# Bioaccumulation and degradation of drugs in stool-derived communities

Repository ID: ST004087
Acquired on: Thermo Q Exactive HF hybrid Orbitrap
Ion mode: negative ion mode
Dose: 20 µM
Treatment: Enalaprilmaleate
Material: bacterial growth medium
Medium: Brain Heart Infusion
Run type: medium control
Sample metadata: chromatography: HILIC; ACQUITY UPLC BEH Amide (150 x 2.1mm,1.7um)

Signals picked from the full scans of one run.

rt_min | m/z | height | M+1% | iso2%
2.23 | 292.136 | 3.4e5 | - | -
2.23 | 264.099 | 3.2e5 | - | -
2.23 | 261.055 | 3.1e5 | - | -
2.23 | 274.141 | 2.5e5 | - | -
2.23 | 270.146 | 2.0e5 | - | -
2.23 | 78.958 | 1.9e5 | - | -
2.23 | 370.099 | 1.7e5 | - | -
2.23 | 125.946 | 1.7e5 | - | -
2.24 | 327.135 | 6.2e5 | - | -
2.24 | 368.102 | 6.1e5 | - | -
2.24 | 70.945 | 5.4e5 | - | -
2.24 | 140.975 | 4.9e5 | - | -
2.24 | 142.972 | 4.3e5 | - | -
2.24 | 72.942 | 4.3e5 | - | -
2.24 | 195.976 | 3.6e5 | - | -
2.24 | 87.972 | 3.4e5 | - | -
2.24 | 193.979 | 2.5e5 | - | -
2.24 | 89.969 | 2.5e5 | - | -
2.24 | 329.127 | 1.3e6 | 17 | 30
2.24 | 82.971 | 1.2e6 | - | -
2.24 | 155.865 | 7.4e5 | - | -
2.24 | 332.126 | 6.2e5 | - | -
2.24 | 158.045 | 5.3e5 | - | -
2.24 | 154.868 | 1.7e5 | - | -
2.25 | 251.059 | 5.6e5 | - | -
2.25 | 279.099 | 3.4e5 | - | -
2.25 | 215.082 | 3.2e5 | - | -
2.25 | 183.082 | 2.9e5 | - | -
2.25 | 172.957 | 1.9e5 | - | -
2.25 | 265.083 | 1.7e5 | - | -
2.25 | 226.049 | 1.4e5 | - | -
2.26 | 108.901 | 1.2e6 | - | -
2.26 | 315.057 | 1.0e6 | 16 | -
2.26 | 200.067 | 9.4e5 | - | -
2.26 | 328.094 | 8.0e5 | - | -
2.26 | 238.041 | 6.4e5 | - | -
2.26 | 221.024 | 6.3e5 | - | -
2.26 | 170.056 | 5.6e5 | - | -
2.26 | 373.177 | 5.0e5 | - | -
2.26 | 488.262 | 4.6e5 | - | -
